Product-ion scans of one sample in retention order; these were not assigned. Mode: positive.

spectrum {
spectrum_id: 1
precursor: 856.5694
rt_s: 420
#m/e	RA
184.0735	214
513.2451	56
651.5222	45
651.5551	64
673.5203	803
761.4985	43
797.5114	999
797.6400	44
798.6061	79
798.6403	129
838.5914	45
853.8660	64
}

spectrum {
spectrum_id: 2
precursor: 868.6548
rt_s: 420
#m/e	RA
184.0739	125
810.6019	999
868.6567	178
}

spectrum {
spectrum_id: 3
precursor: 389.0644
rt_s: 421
#m/e	RA
116.9687	336
134.9784	64
152.9885	32
195.0361	999
371.0553	151
389.0646	34
}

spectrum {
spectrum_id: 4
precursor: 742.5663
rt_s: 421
#m/e	RA
146.9843	23
184.0740	72
184.0906	52
203.2001	18
264.2727	41
537.5197	66
562.5630	30
601.5217	70
601.5587	140
683.5123	403
724.6121	150
742.5705	999
}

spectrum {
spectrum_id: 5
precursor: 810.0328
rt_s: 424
#m/e	RA
184.0735	999
185.0766	32
616.1671	46
796.6212	42
}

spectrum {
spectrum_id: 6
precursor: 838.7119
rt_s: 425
#m/e	RA
125.0003	45
184.0739	999
185.0765	404
186.0778	160
835.9608	140
}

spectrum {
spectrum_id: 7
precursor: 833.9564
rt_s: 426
#m/e	RA
86.0989	26
125.0008	181
166.0631	45
183.9678	34
184.0731	999
492.3396	63
510.3546	118
649.5443	27
650.5001	79
650.5286	104
762.6025	512
774.5140	124
812.6339	91
813.6183	91
}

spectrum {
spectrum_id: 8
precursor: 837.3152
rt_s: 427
#m/e	RA
86.0982	22
125.0006	61
184.0735	999
185.0763	61
833.9663	34
834.9659	45
}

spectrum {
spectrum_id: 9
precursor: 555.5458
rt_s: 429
#m/e	RA
253.2798	38
254.2779	38
264.2682	189
265.2729	323
266.2775	190
267.2798	79
284.2898	49
285.2905	36
507.5259	44
519.5250	115
535.5274	112
536.5330	45
537.5322	999
555.5493	64
}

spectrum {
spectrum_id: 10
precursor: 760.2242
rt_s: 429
#m/e	RA
125.0005	62
166.0697	29
184.0737	999
741.6194	45
757.2221	61
}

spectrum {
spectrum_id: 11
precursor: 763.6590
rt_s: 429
#m/e	RA
86.0983	22
125.0002	57
184.0738	999
185.0762	358
761.1844	138
}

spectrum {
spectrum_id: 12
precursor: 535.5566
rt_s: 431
#m/e	RA
252.2688	78
253.2715	92
264.2688	840
265.2719	999
282.2792	141
283.2842	127
505.5212	61
517.5149	169
517.5400	26
}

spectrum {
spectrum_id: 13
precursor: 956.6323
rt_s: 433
#m/e	RA
184.0733	146
762.6027	999
956.6312	266
}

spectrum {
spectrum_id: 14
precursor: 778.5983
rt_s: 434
#m/e	RA
387.2838	34
389.3059	245
390.2786	90
392.2935	30
579.5374	124
637.5548	999
720.5572	70
}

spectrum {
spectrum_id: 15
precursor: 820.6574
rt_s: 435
#m/e	RA
125.0010	61
184.0745	939
521.4578	41
523.4735	46
547.4711	65
549.4874	28
575.5083	41
610.5850	33
679.5649	50
760.5112	52
760.5505	35
761.5353	33
762.6016	999
811.6868	59
}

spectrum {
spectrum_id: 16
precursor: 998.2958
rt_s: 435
#m/e	RA
147.0663	12
267.0021	34
281.0504	98
341.0184	93
355.0712	285
371.1027	220
415.0443	16
429.0887	180
445.1214	184
503.1032	121
519.1335	54
677.5456	99
963.2525	153
998.2910	999
}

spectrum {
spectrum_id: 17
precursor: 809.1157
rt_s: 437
#m/e	RA
146.9800	20
184.0739	878
549.4673	79
563.4996	40
579.5378	242
580.5366	81
624.5541	42
624.5703	84
625.5648	706
748.5521	92
748.5818	115
749.5698	999
807.6102	119
809.1070	143
}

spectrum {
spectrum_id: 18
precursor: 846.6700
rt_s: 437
#m/e	RA
184.0731	172
547.4701	39
549.4850	53
573.4847	33
575.4993	26
601.5193	44
788.6162	999
}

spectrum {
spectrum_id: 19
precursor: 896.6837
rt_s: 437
#m/e	RA
184.0735	122
599.5051	238
811.6008	96
838.6320	999
879.7536	80
896.6771	192
}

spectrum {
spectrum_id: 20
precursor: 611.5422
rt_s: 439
#m/e	RA
93.0729	8
121.1015	19
203.1814	49
307.3010	182
355.0733	65
370.3520	17
521.2471	40
551.3088	20
593.6094	42
611.5338	999
}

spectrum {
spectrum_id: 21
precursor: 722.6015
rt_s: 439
#m/e	RA
579.5350	106
580.5386	159
581.5421	999
}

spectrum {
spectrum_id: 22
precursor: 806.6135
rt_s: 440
#m/e	RA
184.0732	999
491.3708	70
507.3647	122
509.3878	115
601.5219	83
626.5825	73
665.5706	111
665.6036	94
747.4833	50
747.5026	43
771.6181	194
786.5986	81
804.0056	34
804.0644	45
}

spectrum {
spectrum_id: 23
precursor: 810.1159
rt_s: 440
#m/e	RA
184.0735	582
605.5448	25
616.1788	999
616.2308	75
750.5752	274
751.5073	55
751.5267	27
808.5967	57
810.1132	85
}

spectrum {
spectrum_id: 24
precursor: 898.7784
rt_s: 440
#m/e	RA
184.0734	17
263.2350	12
577.5206	11
599.5043	251
600.5063	18
601.5197	469
603.5356	12
625.5259	10
840.6450	54
881.7614	138
895.9812	10
898.7893	999
}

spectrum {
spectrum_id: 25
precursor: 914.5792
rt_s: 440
#m/e	RA
116.9676	22
195.0376	288
579.5364	999
580.0742	26
601.5135	49
720.5538	713
752.6428	22
832.5906	31
854.5790	32
914.5786	941
}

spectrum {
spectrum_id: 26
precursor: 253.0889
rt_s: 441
#m/e	RA
59.0642	466
88.9384	27
114.9535	34
116.9683	822
134.9782	57
152.9911	47
195.0358	999
253.0893	80
}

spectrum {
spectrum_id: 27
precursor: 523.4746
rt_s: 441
#m/e	RA
57.0731	22
81.0712	16
109.1117	12
523.4712	999
}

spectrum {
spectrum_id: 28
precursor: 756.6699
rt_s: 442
#m/e	RA
184.0715	22
252.2672	29
264.2679	296
558.5606	93
560.5854	25
576.5706	384
594.5818	84
614.5553	43
615.5627	267
738.6242	999
}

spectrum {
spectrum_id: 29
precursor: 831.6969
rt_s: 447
#m/e	RA
184.0733	188
465.3408	8
648.5140	9
773.6512	11
813.6874	5
831.6884	999
}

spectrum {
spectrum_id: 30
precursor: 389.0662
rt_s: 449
#m/e	RA
116.9686	329
134.9786	51
152.9889	25
195.0362	999
371.0546	183
389.0670	61
}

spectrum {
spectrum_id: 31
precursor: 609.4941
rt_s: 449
#m/e	RA
59.0606	57
59.0693	325
167.0681	48
195.0301	51
340.2883	204
415.2111	514
609.5028	999
}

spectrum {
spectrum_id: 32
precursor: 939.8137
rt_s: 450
#m/e	RA
59.0642	34
184.0737	24
283.2640	9
822.6592	49
851.6490	22
854.7241	7
879.5552	15
879.6577	11
921.7506	39
922.5919	30
936.6973	16
936.8052	35
939.8110	999
}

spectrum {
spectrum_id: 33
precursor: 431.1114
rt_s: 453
#m/e	RA
116.9681	199
134.9786	28
152.9897	23
195.0363	615
237.0827	999
431.1109	69
}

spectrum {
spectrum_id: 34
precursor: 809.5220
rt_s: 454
#m/e	RA
184.0735	482
185.0765	47
217.0185	273
219.1758	51
571.1790	49
604.5340	40
615.4990	999
626.5229	113
626.5803	356
629.5993	41
750.5198	139
750.5763	676
791.6603	91
807.0778	42
}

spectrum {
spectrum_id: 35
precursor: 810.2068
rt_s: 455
#m/e	RA
184.0765	29
557.1675	28
615.5038	27
616.1791	999
750.6094	22
810.2076	993
}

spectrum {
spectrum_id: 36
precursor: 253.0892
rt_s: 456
#m/e	RA
59.0642	456
88.9386	32
114.9521	30
116.9683	799
134.9799	55
152.9869	22
195.0360	999
253.0883	95
}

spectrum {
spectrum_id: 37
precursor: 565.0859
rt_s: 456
#m/e	RA
116.9676	57
195.0355	237
252.9514	30
268.9529	40
310.9995	62
329.0047	212
353.0471	40
371.0535	999
}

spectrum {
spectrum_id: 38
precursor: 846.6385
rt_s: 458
#m/e	RA
184.0735	180
549.4895	24
573.4728	9
575.4837	12
575.5132	12
601.5169	40
638.5883	9
641.5822	18
787.5612	80
787.6016	14
787.6638	46
788.6254	89
788.6769	206
846.6370	999
}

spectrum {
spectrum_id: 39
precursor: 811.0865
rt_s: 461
#m/e	RA
124.9998	51
184.0739	999
506.3634	144
558.1680	50
607.5669	39
616.1907	66
617.1801	113
627.5874	367
750.5800	146
751.5865	619
790.6273	240
790.6618	45
808.0775	45
}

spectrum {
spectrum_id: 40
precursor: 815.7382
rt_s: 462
#m/e	RA
125.0009	25
184.0739	999
185.0765	314
186.0781	106
797.6850	56
813.0970	38
813.1395	20
}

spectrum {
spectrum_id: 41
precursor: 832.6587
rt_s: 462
#m/e	RA
184.0726	91
185.0755	31
186.0827	11
612.6082	64
630.6047	18
630.6335	15
649.5175	45
773.5136	71
774.6255	17
792.5562	10
803.1169	50
829.9796	15
830.0467	13
832.6606	999
}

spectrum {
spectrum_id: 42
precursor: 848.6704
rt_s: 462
#m/e	RA
184.0733	206
575.5020	47
652.5984	72
776.5985	72
790.6323	999
835.6713	24
}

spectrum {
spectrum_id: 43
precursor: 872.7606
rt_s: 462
#m/e	RA
86.0975	29
184.0735	111
198.0901	27
573.4896	34
575.5019	104
575.5245	26
599.5028	100
601.5208	26
601.5501	24
801.6777	32
813.6873	29
814.6854	603
855.7437	76
872.7625	999
}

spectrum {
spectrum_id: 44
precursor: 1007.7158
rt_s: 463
#m/e	RA
184.0737	125
813.6224	47
813.6835	999
1007.7137	232
}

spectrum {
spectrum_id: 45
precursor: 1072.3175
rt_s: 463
#m/e	RA
281.0497	49
341.0219	42
355.0694	125
371.1046	128
429.0909	117
445.1219	104
503.1093	75
519.1472	51
651.1460	14
812.6210	15
1021.2255	13
1037.2563	63
1037.2841	55
1072.3098	999
}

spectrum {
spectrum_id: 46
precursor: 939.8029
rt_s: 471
#m/e	RA
59.0629	75
260.0180	23
851.6462	21
879.6389	21
936.7059	43
939.8041	999
}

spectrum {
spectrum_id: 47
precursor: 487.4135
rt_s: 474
#m/e	RA
146.8732	71
148.8891	178
165.0922	321
191.1070	54
203.1072	430
232.9841	327
293.2057	100
324.9068	245
427.0159	999
427.3592	666
429.3731	181
445.0161	185
445.3736	123
487.4112	509
}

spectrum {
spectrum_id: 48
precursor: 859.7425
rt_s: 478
#m/e	RA
184.0730	311
560.4026	36
599.5072	23
600.5086	23
600.6095	25
601.5147	24
602.5302	23
640.5981	300
676.5345	44
764.5925	323
801.6830	999
823.6689	150
823.7156	22
859.7339	512
}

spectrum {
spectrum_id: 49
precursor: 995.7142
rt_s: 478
#m/e	RA
184.0732	147
801.6821	999
995.7168	391
}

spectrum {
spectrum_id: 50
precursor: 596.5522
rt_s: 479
#m/e	RA
239.2375	27
257.2511	22
264.2682	23
266.2575	24
313.2747	218
314.2762	270
339.2881	186
340.2932	201
578.5214	999
578.6085	23
}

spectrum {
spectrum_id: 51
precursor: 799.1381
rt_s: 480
#m/e	RA
217.0181	577
393.0307	29
411.0461	999
587.0563	173
605.0705	249
781.0602	119
781.0967	69
799.1486	28
}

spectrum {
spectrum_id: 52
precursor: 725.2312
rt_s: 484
#m/e	RA
59.0627	175
59.0720	42
59.0816	34
255.1402	36
342.0246	28
427.0204	46
603.0101	147
621.0293	81
621.0526	130
643.0067	76
665.0113	343
725.2236	999
}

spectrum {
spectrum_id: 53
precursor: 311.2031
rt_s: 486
#m/e	RA
57.0742	30
146.8833	95
148.8874	96
183.1286	106
195.0349	55
199.0727	41
199.0890	152
232.9807	175
250.9922	217
251.1610	93
255.1405	999
255.1607	282
293.0053	168
311.2011	294
}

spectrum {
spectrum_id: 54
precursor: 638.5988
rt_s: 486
#m/e	RA
263.2404	32
337.2747	346
339.2896	225
341.3049	429
603.5358	999
620.6236	35
621.5479	54
}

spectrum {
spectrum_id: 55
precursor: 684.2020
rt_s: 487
#m/e	RA
73.0493	7
147.0650	20
207.0305	30
221.0859	78
281.0536	77
295.1050	14
341.0179	245
355.0708	148
400.9918	22
429.0890	316
621.0465	14
684.2016	999
}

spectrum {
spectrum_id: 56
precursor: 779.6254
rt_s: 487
#m/e	RA
59.0642	56
59.0745	12
184.0805	11
370.3507	31
473.3345	26
474.3261	43
655.6251	122
719.5196	21
744.6370	92
779.6196	999
}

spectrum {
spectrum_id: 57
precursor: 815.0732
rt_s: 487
#m/e	RA
184.0730	659
427.0122	366
427.0410	88
445.0441	45
500.9185	24
602.6622	52
603.0269	820
621.0424	999
797.0562	669
797.0761	213
797.1051	45
815.0662	477
}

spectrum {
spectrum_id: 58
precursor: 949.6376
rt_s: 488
#m/e	RA
219.1735	458
255.1301	51
311.1972	154
764.4224	132
820.4814	227
838.6647	138
876.5490	470
889.6391	189
913.6543	360
913.6780	288
919.6808	289
932.6216	339
932.7853	194
949.6467	999
}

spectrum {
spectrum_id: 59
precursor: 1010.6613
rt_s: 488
#m/e	RA
184.0731	163
815.7054	144
816.7064	999
950.6476	38
}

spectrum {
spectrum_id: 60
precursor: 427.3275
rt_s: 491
#m/e	RA
118.9237	8
162.9476	221
184.0728	58
222.0201	85
240.0322	100
264.2635	129
307.0207	25
418.3246	375
418.3524	56
427.3283	999
}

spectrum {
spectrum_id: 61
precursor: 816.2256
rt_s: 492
#m/e	RA
125.0004	42
184.0737	999
797.6936	43
813.1204	34
}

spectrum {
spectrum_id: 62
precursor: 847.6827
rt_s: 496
#m/e	RA
184.0736	47
547.4714	53
548.4751	92
549.4850	92
550.4906	139
573.4880	36
574.4920	95
575.5048	48
576.5078	96
601.5179	49
602.5211	110
662.6118	23
830.7289	29
847.6813	999
}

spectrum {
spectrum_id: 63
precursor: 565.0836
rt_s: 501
#m/e	RA
116.9678	32
195.0358	272
268.9507	35
310.9959	44
329.0065	122
353.0429	29
371.0546	999
565.0847	61
}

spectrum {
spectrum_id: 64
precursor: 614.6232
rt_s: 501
#m/e	RA
239.2372	28
264.2691	378
313.2749	458
313.2997	30
327.2894	73
341.3061	513
579.5351	999
597.5490	71
614.6230	494
}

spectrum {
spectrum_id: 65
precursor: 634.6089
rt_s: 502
#m/e	RA
250.2548	52
252.2683	30
253.2697	27
262.2524	497
264.2708	237
265.2720	300
266.2748	99
280.2663	62
282.2752	39
337.2849	42
598.5911	156
604.6251	39
616.6060	999
617.4448	36
}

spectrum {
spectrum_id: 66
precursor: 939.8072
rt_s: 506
#m/e	RA
59.0644	58
576.4972	17
601.5146	18
769.5974	54
809.6140	21
854.6967	21
879.7094	29
881.7440	29
905.6559	22
905.7618	179
905.8076	22
921.7479	22
922.6624	29
939.8110	999
}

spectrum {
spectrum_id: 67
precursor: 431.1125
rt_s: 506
#m/e	RA
116.9682	181
134.9799	45
195.0350	729
237.0834	999
431.1129	75
}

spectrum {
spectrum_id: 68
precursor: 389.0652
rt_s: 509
#m/e	RA
116.9687	327
134.9791	42
152.9891	22
195.0362	999
371.0551	168
389.0659	55
}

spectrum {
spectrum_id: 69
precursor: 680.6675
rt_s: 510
#m/e	RA
59.0635	106
147.1180	34
263.2354	73
381.2982	91
383.3167	592
407.3141	914
409.3373	115
495.2640	55
575.5012	999
607.4023	65
662.6415	67
663.4568	172
663.5348	29
680.6642	632
}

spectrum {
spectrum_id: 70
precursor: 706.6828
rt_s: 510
#m/e	RA
59.0643	165
189.1612	19
264.2657	17
369.3534	69
370.3609	29
407.3153	64
409.3366	84
601.5131	31
629.5175	38
629.5435	29
630.6138	38
630.6426	26
688.5827	50
706.6794	999
}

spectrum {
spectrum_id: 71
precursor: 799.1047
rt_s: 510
#m/e	RA
217.0176	590
393.0334	32
411.0462	999
587.0571	135
605.0804	251
781.0901	59
799.0980	145
}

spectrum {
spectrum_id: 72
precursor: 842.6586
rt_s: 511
#m/e	RA
116.9700	46
184.0727	182
185.0744	21
195.0361	564
369.3562	39
545.4513	32
575.5076	65
727.5524	18
728.5667	27
782.4998	28
842.6644	999
}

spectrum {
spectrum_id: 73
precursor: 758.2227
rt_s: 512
#m/e	RA
147.0650	18
207.0328	15
221.0847	37
266.9989	11
281.0507	174
295.1043	9
299.0630	11
326.9677	14
341.0179	80
355.0707	58
415.0373	55
429.0873	103
503.1080	136
758.2241	999
}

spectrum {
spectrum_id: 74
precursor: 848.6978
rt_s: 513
#m/e	RA
239.2366	6
263.2372	8
547.4799	8
548.4793	8
549.4887	66
550.5040	9
551.5037	97
575.5051	222
577.5228	34
603.5308	33
654.6373	10
831.7414	11
846.0468	12
848.6971	999
}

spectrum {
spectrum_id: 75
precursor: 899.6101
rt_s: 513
#m/e	RA
116.9704	40
184.0728	26
195.0365	559
578.5261	47
599.5043	196
600.5098	318
601.5198	306
602.5237	660
705.5734	26
864.7552	75
881.6006	210
881.7625	38
882.7626	260
899.6121	999
}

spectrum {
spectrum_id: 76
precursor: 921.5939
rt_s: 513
#m/e	RA
217.0161	46
359.2211	37
599.5011	29
602.5283	55
727.5649	999
727.6227	32
882.8041	20
899.6867	21
921.5948	402
}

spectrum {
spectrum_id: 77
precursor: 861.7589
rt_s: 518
#m/e	RA
59.0643	26
551.4995	32
561.4918	68
562.4903	60
563.5089	57
564.5051	85
576.5037	47
588.5062	42
602.5252	84
607.4882	28
676.6271	30
826.7015	75
843.6952	34
861.7657	999
}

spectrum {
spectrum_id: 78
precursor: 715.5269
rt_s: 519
#m/e	RA
445.1924	32
459.3484	16
579.5353	9
615.5082	115
615.5424	10
655.5046	243
715.5262	999
}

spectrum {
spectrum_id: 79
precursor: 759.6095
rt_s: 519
#m/e	RA
59.0627	42
124.9990	11
184.0730	373
185.0733	59
281.0533	24
287.1023	8
315.1956	17
391.2103	19
430.0942	10
505.3872	11
658.6152	19
742.5410	40
742.5737	26
759.6104	999
}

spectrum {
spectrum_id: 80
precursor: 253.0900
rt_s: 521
#m/e	RA
59.0644	438
114.9534	33
116.9684	807
134.9791	64
152.9887	27
195.0361	999
253.0906	79
}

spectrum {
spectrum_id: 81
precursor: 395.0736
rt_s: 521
#m/e	RA
98.9390	85
116.9699	31
140.9865	138
158.9973	80
201.0427	999
219.0540	55
232.9799	47
294.0054	24
377.0597	27
395.0748	639
}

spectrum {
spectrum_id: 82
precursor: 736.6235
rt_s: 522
#m/e	RA
243.2090	39
319.2261	27
359.2190	295
369.3467	42
383.3682	401
431.2867	50
433.2491	32
437.3267	39
683.5557	33
701.5730	133
718.6354	25
719.5698	25
727.5614	513
736.6292	999
}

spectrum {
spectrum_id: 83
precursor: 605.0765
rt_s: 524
#m/e	RA
217.0180	999
411.0462	800
587.0522	113
605.0732	145
}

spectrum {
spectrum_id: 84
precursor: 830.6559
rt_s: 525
#m/e	RA
86.0991	31
116.9701	47
184.0725	999
195.0367	300
401.2102	31
574.4911	61
601.4950	63
645.4418	65
689.6555	101
726.5453	41
742.4736	97
827.9339	118
828.1044	44
830.6649	331
}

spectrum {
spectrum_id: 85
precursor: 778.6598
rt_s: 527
#m/e	RA
221.0473	136
237.0417	29
397.3827	55
473.3296	194
519.4471	37
561.4841	33
589.5200	22
603.5368	39
725.6121	55
743.6230	617
760.6302	25
761.6286	94
761.6511	32
778.6683	999
}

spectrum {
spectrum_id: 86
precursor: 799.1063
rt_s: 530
#m/e	RA
217.0172	616
393.0380	34
411.0478	999
587.0529	114
605.0784	307
781.0746	34
799.1041	121
}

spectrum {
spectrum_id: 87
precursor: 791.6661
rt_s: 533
#m/e	RA
59.0631	35
184.0734	56
491.4111	26
492.4162	76
494.4203	36
507.4129	25
520.4489	20
535.4299	40
563.4615	20
574.4982	36
601.5247	32
602.5226	82
606.5651	38
791.6711	999
}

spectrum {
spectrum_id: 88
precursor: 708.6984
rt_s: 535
#m/e	RA
59.0640	170
252.2679	13
264.2701	88
282.2797	13
407.3166	11
409.3307	155
411.3483	49
435.3480	63
491.4098	20
575.5023	64
603.5328	90
632.6384	47
706.4974	10
708.7005	999
}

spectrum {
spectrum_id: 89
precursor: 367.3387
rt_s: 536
#m/e	RA
93.0721	74
133.1034	89
145.1018	186
147.1140	93
159.1189	109
161.1294	220
173.0832	76
183.1141	78
199.1499	54
325.1740	139
367.3376	999
}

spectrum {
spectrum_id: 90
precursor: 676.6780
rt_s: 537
#m/e	RA
252.2710	35
262.2607	36
264.2679	249
282.2769	39
616.1729	46
640.6150	28
640.6359	75
658.6493	999
676.6826	38
}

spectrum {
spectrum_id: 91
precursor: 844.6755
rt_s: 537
#m/e	RA
116.9677	68
184.0735	70
195.0354	999
545.4603	87
547.4708	740
549.4871	39
573.4844	107
575.5048	35
599.5038	348
601.5208	70
632.6291	34
827.7017	47
827.7226	112
844.6788	657
}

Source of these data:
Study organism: Homo sapiens/Rattus norvegicus
Method: QTOF positive mode
Study: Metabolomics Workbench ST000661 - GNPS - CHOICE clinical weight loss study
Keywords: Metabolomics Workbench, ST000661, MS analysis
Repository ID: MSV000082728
